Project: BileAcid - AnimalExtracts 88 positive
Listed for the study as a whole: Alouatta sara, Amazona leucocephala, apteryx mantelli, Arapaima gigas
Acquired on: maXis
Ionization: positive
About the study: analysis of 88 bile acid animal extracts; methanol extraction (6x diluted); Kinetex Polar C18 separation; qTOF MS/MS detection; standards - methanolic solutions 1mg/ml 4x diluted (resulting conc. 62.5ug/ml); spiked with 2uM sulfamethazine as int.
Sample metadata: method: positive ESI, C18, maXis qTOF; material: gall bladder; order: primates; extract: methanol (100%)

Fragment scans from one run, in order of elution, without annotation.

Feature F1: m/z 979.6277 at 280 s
- 337.2514 0.21
- 338.2557 0.04
- 426.3005 1.00
- 427.3046 0.34
- 428.3062 0.06
- 444.3097 0.67
- 445.3116 0.18
- 446.3148 0.04
- 462.3214 0.38
- 463.3204 0.17
- 464.2815 0.34
- 465.2866 0.18
- 480.3306 0.28
- 481.3336 0.09
- 482.2936 0.04
- 500.3034 0.06

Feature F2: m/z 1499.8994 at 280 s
- 464.2849 0.35
- 465.2822 0.12
- 482.2912 0.30
- 483.2955 0.11
- 500.3033 1.00
- 501.3091 0.24
- 502.2974 0.11
- 522.2885 0.03
- 999.6011 0.49
- 1000.6019 0.27
- 1001.6057 0.10
- 1002.6035 0.05
- 1021.5728 0.04

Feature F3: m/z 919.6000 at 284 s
- 414.3001 0.03
- 468.2707 0.03
- 470.2872 0.75
- 471.2904 0.21
- 472.3026 1.00
- 473.3056 0.24
- 474.3097 0.04

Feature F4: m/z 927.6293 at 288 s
- 309.2563 0.07
- 310.2611 0.04
- 319.2437 0.06
- 320.2434 0.04
- 337.2515 0.27
- 355.2634 0.12
- 373.2734 0.06
- 412.2797 0.04
- 426.2986 1.00
- 427.3044 0.27
- 430.2961 0.12
- 444.3112 0.43
- 445.3127 0.14
- 448.3042 0.50
- 449.3043 0.12
- 462.3169 0.17
- 480.3269 0.16
- 502.3134 0.04

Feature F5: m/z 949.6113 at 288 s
- 426.3041 0.07
- 444.3159 0.04
- 468.2710 0.09
- 469.2742 0.04
- 470.2885 0.52
- 471.2925 0.20
- 472.2958 0.04
- 480.3300 0.04
- 502.3130 1.00
- 503.3153 0.30

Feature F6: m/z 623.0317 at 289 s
- 269.9374 0.05
- 289.9441 0.07
- 331.9531 0.11
- 333.9479 0.04
- 351.9601 0.09
- 373.9652 0.05
- 393.9699 0.22
- 413.9772 0.15
- 415.9727 0.13
- 455.9874 0.21
- 457.9843 0.06
- 475.9941 0.20
- 477.9899 0.39
- 478.9875 0.04
- 540.0054 1.00
- 541.0071 0.11
- 558.0169 0.36
- 623.0317 0.96

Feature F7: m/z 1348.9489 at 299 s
- 414.3011 0.57
- 415.3046 0.15
- 432.3097 1.00
- 433.3137 0.32
- 434.3214 0.06
- 450.3188 0.76
- 451.3225 0.19
- 452.3305 0.03
- 472.3075 0.07
- 899.6318 0.11
- 900.6317 0.05
- 901.6421 0.04

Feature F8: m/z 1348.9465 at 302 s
- 414.2997 0.43
- 415.3031 0.12
- 432.3102 0.45
- 433.3136 0.13
- 450.3212 1.00
- 451.3243 0.47
- 452.3274 0.07
- 899.6348 0.34
- 900.6378 0.25
- 901.6412 0.07

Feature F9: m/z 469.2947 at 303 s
- 135.1166 0.05
- 161.1315 0.04
- 175.1488 0.05
- 201.1624 0.04
- 215.1775 0.08
- 229.1573 0.07
- 229.1925 0.04
- 245.1917 0.04
- 252.1599 0.05
- 321.2588 0.11
- 339.2666 0.23
- 340.2721 0.08
- 397.2690 0.09
- 414.2997 1.00
- 415.3006 0.34
- 416.3060 0.07
- 432.3098 0.06
- 454.2929 0.10

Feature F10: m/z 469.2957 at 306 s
- 135.1181 0.06
- 158.0781 0.07
- 161.1331 0.08
- 201.1619 0.05
- 229.1588 0.07
- 243.2107 0.08
- 245.1881 0.04
- 252.1612 0.07
- 321.2583 0.20
- 339.2669 0.21
- 340.2662 0.11
- 397.2705 0.27
- 412.2859 0.08
- 414.2999 1.00
- 415.3068 0.25
- 432.3065 0.09
- 433.3098 0.05
- 454.2915 0.25

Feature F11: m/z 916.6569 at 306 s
- 321.2528 0.06
- 339.2693 0.06
- 356.2870 0.05
- 414.3010 0.83
- 415.3029 0.22
- 428.3119 0.06
- 432.3143 0.16
- 433.3161 0.06
- 450.3197 0.16
- 451.3180 0.08
- 470.2891 0.10
- 471.2876 0.03
- 472.3028 1.00
- 473.3002 0.05
- 488.2633 0.08
- 494.2884 0.06
- 506.2797 0.03

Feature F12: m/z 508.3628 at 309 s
- 145.0996 0.04
- 148.0035 1.00
- 149.0077 0.05
- 150.0027 0.08
- 157.1006 0.05
- 199.1500 0.07
- 211.1469 0.04
- 213.1656 0.07
- 241.1974 0.06
- 253.2013 0.05
- 255.2115 0.04
- 379.3049 0.12
- 380.2990 0.05
- 454.3280 0.18
- 455.3370 0.07
- 488.2791 0.39
- 489.2841 0.19
- 490.2858 0.07
